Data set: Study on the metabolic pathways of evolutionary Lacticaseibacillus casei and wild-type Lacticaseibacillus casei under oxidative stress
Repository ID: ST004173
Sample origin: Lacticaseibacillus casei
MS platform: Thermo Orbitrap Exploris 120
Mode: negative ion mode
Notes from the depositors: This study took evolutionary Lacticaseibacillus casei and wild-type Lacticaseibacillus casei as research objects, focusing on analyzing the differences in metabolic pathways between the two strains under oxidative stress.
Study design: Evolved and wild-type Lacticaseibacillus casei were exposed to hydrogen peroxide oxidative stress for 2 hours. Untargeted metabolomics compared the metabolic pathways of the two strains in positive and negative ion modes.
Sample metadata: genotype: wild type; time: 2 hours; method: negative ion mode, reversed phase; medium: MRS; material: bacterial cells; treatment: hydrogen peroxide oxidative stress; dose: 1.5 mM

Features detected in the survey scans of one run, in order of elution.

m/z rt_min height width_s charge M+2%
297.0497 1.16 6.8e5 2 - -
958.3766 1.16 5.8e5 2 1 -
345.1415 1.16 5.3e5 6 - -
317.1469 1.16 5.1e5 2 - -
613.2589 1.16 4.2e5 6 - -
252.1467 1.16 1.7e6 3 - -
200.0758 1.16 1.5e6 3 - -
315.1676 1.16 1.0e6 3 - -
89.0208 1.16 9.8e5 3 - -
213.0883 1.16 9.7e5 2 - -
310.1148 1.16 4.3e5 3 - -
605.7591 1.16 4.1e5 4 - -
286.1887 1.16 4.0e5 2 - -
538.2614 1.17 6.6e5 2 - -
98.0248 1.17 5.7e5 3 - -
470.1886 1.17 4.5e5 4 - -
537.2782 1.17 4.1e5 3 - -
390.1176 1.17 3.2e6 3 1 -
492.2201 1.17 2.8e6 2 1 8
390.1064 1.17 2.1e6 3 1 -
115.0401 1.17 8.2e5 29 - -
453.2103 1.17 7.6e5 3 1 -
524.2469 1.17 6.0e5 3 - -
298.1522 1.17 5.2e5 3 - -
601.2109 1.17 4.1e5 3 - -
537.0783 1.17 4.0e5 2 - -
237.0882 1.18 3.3e6 2 1 -
113.0245 1.18 2.3e6 35 - -
472.2041 1.18 2.0e6 3 - -
244.1193 1.18 1.7e6 3 - -
298.0699 1.18 1.7e6 3 - -
392.0650 1.18 1.1e6 3 - -
103.0401 1.18 9.8e5 3 - -
680.3491 1.18 7.9e5 4 - -
526.2999 1.18 7.8e5 3 1 -
315.2040 1.18 7.0e5 3 - -
362.1467 1.18 6.1e5 3 - -
530.2361 1.18 5.4e5 2 - -
430.1943 1.18 5.3e5 3 - -
639.2060 1.18 5.3e5 3 - -
594.2992 1.18 4.0e5 2 - -
360.1281 1.18 1.2e6 3 - -
552.2771 1.18 1.1e6 2 1 -
379.1360 1.18 1.1e6 2 - -
300.1203 1.18 1.1e6 3 - -
330.1311 1.18 1.0e6 2 - -
421.1830 1.18 8.6e5 3 - -
216.0878 1.18 6.0e5 2 - -
399.1523 1.18 5.2e5 2 - -
125.0245 1.18 4.3e5 5 - -
258.1461 1.19 2.7e6 2 1 -
375.0259 1.19 1.1e6 4 - -
288.1567 1.19 1.1e6 3 - -
228.0990 1.19 7.3e5 3 - -
191.0561 1.19 6.4e5 3 - -
217.0467 1.19 6.3e5 3 - -
286.1046 1.19 6.2e5 3 - -
407.1672 1.19 6.1e5 3 - -
349.1615 1.19 4.3e5 2 - -
308.0989 1.19 2.0e6 3 - -
454.1931 1.19 1.5e6 4 1 -
685.2799 1.19 1.1e6 9 1 -
190.0723 1.19 1.1e6 2 - -
355.1358 1.19 1.1e6 3 - -
200.0566 1.19 1.1e6 3 - -
400.1838 1.19 9.9e5 3 1 -
288.1203 1.19 9.5e5 3 - -
232.1192 1.19 9.4e5 4 - -
245.0782 1.19 7.3e5 3 - -
274.1300 1.19 7.1e5 3 - -
616.2462 1.19 6.6e5 3 - -
214.1086 1.19 6.4e5 3 - -
391.1656 1.19 6.1e5 3 1 -
477.1537 1.19 5.8e5 2 - -
649.7435 1.19 5.6e5 3 2 -
712.2914 1.19 5.5e5 4 1 -
160.0616 1.19 5.0e5 3 - -
262.1298 1.19 4.9e5 3 - -
186.0409 1.19 4.7e5 3 - -
369.1147 1.19 4.6e5 2 - -
473.2068 1.19 4.5e5 3 - -
279.0390 1.19 4.4e5 3 - -
267.9860 1.19 4.3e5 2 - -
337.1285 1.19 4.3e5 3 - -
361.1068 1.20 2.1e6 3 1 25
165.0406 1.20 1.1e6 3 - -
191.0312 1.20 1.1e6 3 - -
100.0040 1.20 9.3e5 4 - -
746.3583 1.20 6.7e5 2 1 -
382.1360 1.20 6.4e5 4 - -
310.1509 1.20 6.3e5 2 - -
384.1891 1.20 5.8e5 3 - -
471.2213 1.20 5.8e5 3 - -
174.9562 1.20 5.6e5 4 - -
260.1258 1.20 5.4e5 3 - -
274.0226 1.20 4.5e5 3 - -
258.1097 1.20 4.5e5 2 - -
382.0362 1.20 4.2e5 4 - -
84.0091 1.20 4.1e5 6 - -
144.0303 1.20 2.6e6 3 - -
195.0511 1.20 1.8e6 3 - -
358.1256 1.20 1.7e6 2 1 -
265.9889 1.20 8.5e5 4 - -
437.1780 1.20 7.6e5 2 - -
491.1941 1.20 7.5e5 2 1 -
598.2467 1.20 6.6e5 4 - -
324.0942 1.20 5.3e5 3 - -
406.1047 1.20 5.2e5 3 - -
714.3427 1.20 5.0e5 3 - -
346.1620 1.21 1.6e6 3 1 -
543.2058 1.21 9.3e5 3 1 -
414.1997 1.21 6.8e5 3 - -
316.1151 1.21 4.6e5 2 - -
338.1835 1.21 4.5e5 3 - -
197.0568 1.21 4.5e5 2 - -
360.0990 1.21 4.0e5 3 - -
284.0256 1.21 1.1e6 4 - -
294.1209 1.21 5.3e5 3 - -
699.2960 1.22 6.5e5 5 - -
387.1886 1.22 1.2e6 3 - -
327.1311 1.22 9.1e5 3 - -
184.0252 1.22 4.1e5 3 - -
485.2369 1.23 1.6e6 3 1 -
99.0452 1.23 5.8e5 3 - -
299.1151 1.23 4.9e5 3 - -
304.1517 1.23 1.5e6 3 1 -
159.0412 1.23 5.1e5 2 - -
611.2434 1.23 7.4e5 3 1 -
359.1573 1.24 3.3e6 3 1 -
277.0330 1.24 6.8e5 11 - -
344.0987 1.24 4.2e5 6 - -
203.1039 1.24 7.2e5 3 - -
213.0882 1.24 5.5e5 3 - -
230.1148 1.25 1.9e6 3 1 -
119.0350 1.25 1.5e6 1 - -
201.0883 1.25 1.2e6 3 1 -
318.1309 1.26 7.8e5 3 - -
415.1476 1.26 9.8e5 4 - -
393.1881 1.26 5.7e5 4 1 -
289.9369 1.26 5.0e5 16 - -
623.3278 1.26 4.3e5 4 1 -
228.0992 1.27 9.7e5 3 1 -
331.1624 1.27 7.9e5 7 - -
251.0786 1.27 7.2e5 3 - -
597.2646 1.27 7.2e5 6 - -
268.0942 1.27 6.5e5 3 - -
119.0351 1.28 1.5e6 4 - -
129.0558 1.28 1.3e6 40 - -
288.1567 1.28 1.3e6 3 1 -
613.2594 1.28 1.1e6 4 1 -
210.0886 1.28 7.3e5 6 - -
345.1781 1.29 8.0e5 3 1 -
514.1794 1.29 6.3e5 6 - -
381.1891 1.29 6.1e5 4 - -
346.1621 1.29 6.3e5 3 - -
571.2375 1.30 2.4e6 5 1 7
144.0667 1.30 1.4e6 3 - -
260.1255 1.30 8.2e5 3 - -
385.1368 1.30 7.0e5 4 - -
343.2352 1.30 6.2e5 3 - -
182.0460 1.31 1.9e6 3 1 -
485.2008 1.31 1.0e6 8 - -
540.2428 1.31 9.7e5 6 1 -
318.1673 1.31 9.4e5 3 1 -
421.1831 1.31 8.5e5 4 - -
327.0771 1.31 5.7e5 3 1 -
262.1298 1.31 4.4e5 4 - -
308.1385 1.31 4.2e5 3 - -
631.2047 1.31 1.4e6 6 1 -
244.1305 1.31 1.6e6 4 1 -
247.0396 1.32 1.7e6 7 - -
272.1618 1.32 1.6e6 3 1 -
329.1834 1.32 6.3e5 3 1 -
430.1946 1.32 4.1e5 4 - -
369.1417 1.33 3.2e6 4 1 -
330.1674 1.33 2.5e6 3 1 -
188.0567 1.33 1.4e6 3 1 -
765.3914 1.33 1.3e6 7 - -
483.2213 1.33 1.3e6 7 1 -
270.1098 1.33 9.8e5 4 1 -
170.0461 1.33 6.9e5 3 - -
258.1461 1.33 6.0e5 4 - -
253.0931 1.33 5.0e5 3 - -
567.2617 1.33 4.0e5 8 - -
944.4083 1.33 3.9e5 5 1 -
367.1724 1.33 7.4e5 3 - -
566.2586 1.34 1.5e6 8 - -
274.1411 1.35 2.4e6 4 1 -
316.1517 1.35 1.1e6 4 1 -
98.0248 1.35 9.9e5 5 - -
173.0570 1.35 4.6e5 3 - -
364.1629 1.35 4.3e5 3 - -
556.2380 1.35 1.8e6 5 1 -
766.3941 1.35 5.6e5 7 - -
160.0253 1.36 8.6e5 4 - -
103.0401 1.36 7.1e5 4 - -
325.1077 1.36 1.7e6 8 1 -
298.1524 1.36 1.1e6 3 1 -
352.1152 1.36 6.3e5 3 1 -
205.0356 1.37 2.6e6 4 1 -
300.1204 1.37 5.9e5 3 - -
267.0657 1.37 7.8e5 3 1 -
288.1227 1.37 7.6e5 4 - -
117.0194 1.38 2.1e6 4 - -
184.0617 1.38 5.0e5 4 - -
359.1573 1.38 1.0e6 4 1 -
387.2251 1.38 6.2e5 4 1 -
852.3976 1.38 4.1e5 9 1 -
942.3453 1.39 4.1e5 7 1 -
304.1517 1.39 2.1e6 3 - -
111.0088 1.39 1.1e6 8 - -
355.1988 1.39 8.3e5 3 1 -
318.1574 1.39 5.2e5 4 1 -
278.1150 1.39 4.8e5 3 - -
315.2040 1.39 4.2e5 3 - -
611.2437 1.40 5.1e5 4 1 -
88.9881 1.41 3.0e6 3 - -
870.3606 1.41 7.2e5 8 - -
643.2341 1.41 6.9e5 6 - -
332.1466 1.41 5.0e5 6 1 -
524.2481 1.41 4.6e5 7 - -
461.1891 1.41 6.0e5 3 - -
188.9493 1.41 4.7e5 48 - -
528.2429 1.42 8.2e5 5 - -
428.1789 1.42 7.8e5 6 1 -
767.3693 1.42 7.1e5 6 1 10
204.0879 1.42 4.4e5 4 - -
201.1246 1.43 7.8e5 3 - -
351.1439 1.43 4.5e5 4 1 34
88.9881 1.43 2.9e6 2 - -
346.1619 1.43 6.0e5 3 1 -
89.0209 1.43 5.6e5 7 - -
117.0194 1.44 1.5e6 1 - -
129.0194 1.44 1.3e6 4 - -
257.0781 1.44 5.2e5 4 - -
393.1185 1.44 4.2e5 4 - -
524.2117 1.44 4.1e5 5 - -
357.1416 1.44 2.0e6 4 1 -
302.1360 1.44 2.0e6 3 1 -
142.0510 1.44 1.3e6 4 - -
71.0139 1.44 1.0e6 2 - -
101.0245 1.45 3.0e6 37 - -
283.0686 1.45 3.0e6 4 - -
131.0350 1.45 8.9e5 8 - -
324.1203 1.45 5.1e5 4 - -
431.1785 1.46 4.5e5 4 - -
267.0988 1.46 8.4e5 3 1 -
363.1773 1.46 4.5e5 4 1 -
327.1312 1.47 1.5e6 5 1 -
438.2110 1.47 8.7e5 7 - -
421.1830 1.47 7.8e5 4 - -
288.1566 1.47 5.3e5 3 1 -
598.2482 1.47 1.5e6 7 1 7
441.2105 1.47 6.4e5 5 1 -
345.1780 1.47 5.6e5 3 - -
119.0350 1.48 1.2e6 1 - -
628.2587 1.49 1.6e6 8 - -
231.0988 1.49 5.1e5 4 - -
328.1153 1.49 1.8e6 4 1 -
391.1360 1.49 5.5e5 4 1 -
249.1359 1.50 1.6e6 4 1 -
585.2466 1.50 1.2e6 8 - -
288.1203 1.50 3.3e6 4 1 3
187.1090 1.50 3.1e6 3 1 -
117.0194 1.50 1.5e6 7 - -
270.1096 1.50 4.2e5 3 - -
115.0401 1.52 6.6e5 6 - -
624.2760 1.52 4.3e5 4 1 -
586.2490 1.53 1.6e6 10 1 7
346.1620 1.53 5.3e5 4 - -
369.1417 1.53 2.6e6 6 1 -
274.1410 1.53 1.1e6 4 1 -
294.1098 1.53 9.5e5 3 1 -
349.1616 1.53 5.5e5 4 1 -
312.1204 1.53 1.5e6 5 1 -
243.0624 1.53 4.2e5 5 - -
725.3233 1.54 4.2e5 6 - -
335.1462 1.54 7.6e5 3 1 -
175.0614 1.54 5.8e5 3 - -
357.1780 1.54 4.5e5 8 - -
332.1466 1.56 1.1e6 4 1 -
554.3062 1.56 7.8e5 6 - -
117.0194 1.56 1.4e6 1 - -
373.1730 1.56 1.0e6 4 1 -
115.0401 1.57 6.8e5 3 - -
202.0723 1.57 1.2e6 4 1 -
145.0507 1.57 4.1e5 5 - -
292.1669 1.57 4.1e5 3 - -
353.1468 1.58 9.6e5 5 - -
131.0351 1.58 7.4e5 3 - -
89.0207 1.58 4.6e5 5 - -
96.9696 1.58 3.1e6 36 - -
344.1828 1.59 9.8e5 4 1 -
343.1988 1.60 8.6e5 4 1 -
251.1039 1.60 1.3e6 3 1 -
89.0265 1.60 1.2e6 1 - -
72.9931 1.60 9.4e5 5 - -
102.0197 1.60 6.3e5 2 - -
280.1072 1.60 4.6e5 3 - -
445.1940 1.61 4.4e5 5 - -
119.0351 1.61 9.8e5 2 - -
327.1304 1.62 4.3e5 4 1 -
148.0697 1.63 4.7e5 4 1 -
441.2106 1.64 8.8e5 6 1 -
366.1308 1.64 8.0e5 4 1 -
131.0351 1.64 7.3e5 3 - -
332.1466 1.64 1.4e6 4 1 -
315.1677 1.64 1.2e6 4 1 -
119.0350 1.64 1.0e6 3 - -
351.0599 1.64 9.4e5 11 - -
71.0139 1.64 8.7e5 2 - -
398.2046 1.65 6.9e5 6 1 -
117.0194 1.65 1.1e6 1 - -
499.2163 1.66 6.9e5 5 1 -
374.1570 1.66 4.0e5 4 1 -
117.0194 1.67 1.2e6 1 - -
302.1360 1.68 1.6e6 6 1 -
428.2152 1.68 6.7e5 5 1 -
89.0207 1.68 4.1e5 4 - -
119.0350 1.68 9.4e5 2 - -
257.0781 1.69 6.9e5 4 1 -
346.1620 1.69 5.0e5 6 - -
623.2801 1.69 4.3e5 12 - -
515.1635 1.69 1.1e6 6 - -
71.0138 1.69 8.1e5 3 - -
410.1687 1.69 6.1e5 7 1 -
806.8289 1.69 4.1e5 13 - -
131.0350 1.70 1.9e6 5 1 -
629.2615 1.70 8.6e5 10 1 12
180.0667 1.70 1.9e6 3 1 -
112.9863 1.70 5.9e5 1 - -
281.1145 1.71 1.3e6 3 1 -
117.0194 1.71 1.1e6 3 - -
188.0930 1.71 9.3e5 4 - -
316.1516 1.71 6.4e5 5 - -
292.1306 1.71 9.3e5 4 1 -
258.1461 1.71 5.0e5 4 1 -
249.0882 1.72 9.3e5 4 1 -
426.1632 1.72 1.3e6 9 - -
71.0139 1.72 7.9e5 15 - -
219.0776 1.72 5.3e5 4 1 -
115.0401 1.74 1.0e6 8 - -
207.9313 1.74 5.0e5 47 - -
282.1097 1.74 1.4e6 6 1 -
117.0194 1.74 1.1e6 2 - -
267.0988 1.74 4.2e5 4 1 -
115.0401 1.76 1.2e6 21 1 -
164.8363 1.77 1.0e6 26 - -
274.1410 1.77 9.2e5 4 1 -
119.0350 1.78 9.0e5 1 - -
180.8998 1.78 4.8e5 29 - -
349.1618 1.78 4.4e5 6 1 -
295.0938 1.78 7.0e5 7 - -
341.1830 1.78 4.6e5 4 1 -
483.2212 1.79 1.4e6 17 - -
330.1673 1.79 4.7e5 4 - -
259.0759 1.79 1.0e6 5 1 -
122.0248 1.80 4.9e5 8 - -
245.1144 1.81 1.8e6 4 1 -
112.9862 1.81 6.4e5 3 - -
119.0350 1.81 8.4e5 4 - -
315.0659 1.81 4.5e5 4 1 -
480.1738 1.81 3.9e5 4 1 -
117.0194 1.82 1.0e6 2 - -
296.1002 1.82 6.8e5 5 1 -
423.1522 1.83 7.3e5 4 1 -
265.1196 1.83 4.9e5 4 1 -
361.1729 1.83 4.3e5 4 1 -
360.1413 1.83 4.0e5 4 1 -
117.0194 1.85 9.4e5 1 - -
331.1623 1.85 4.7e5 5 1 -
146.9387 1.85 1.7e6 46 - -
102.9488 1.85 4.9e5 34 - -
359.1573 1.85 4.0e5 6 1 -
235.9263 1.85 1.3e6 47 - -
290.1148 1.85 1.2e6 4 1 -
309.1096 1.86 4.9e5 3 - -
157.0620 1.86 5.5e5 4 - -
332.1466 1.86 4.8e5 3 1 -
345.1780 1.87 2.1e6 4 1 2
122.0248 1.87 5.0e5 12 - -
274.1411 1.89 1.3e6 4 1 -
327.1677 1.90 1.1e6 8 1 -
119.0350 1.90 7.9e5 3 - -
241.0832 1.90 4.5e5 7 1 -
190.9286 1.91 2.3e6 46 - -
295.0939 1.91 6.2e5 4 - -
301.1520 1.91 5.2e5 6 1 -
343.2101 1.91 4.1e5 3 1 -
279.0989 1.92 1.2e6 3 1 -
119.0351 1.92 8.0e5 2 - -
288.1568 1.94 1.2e6 4 1 -
415.2312 1.94 6.2e5 4 1 -
608.2691 1.94 8.9e5 28 - -
281.0894 1.94 6.0e5 5 1 -
429.1453 1.94 4.2e5 9 1 -
258.1461 1.95 2.0e6 3 1 -
364.1991 1.95 1.9e6 13 - -
198.9365 1.96 1.5e6 47 - -
89.0265 1.96 9.5e5 1 - -
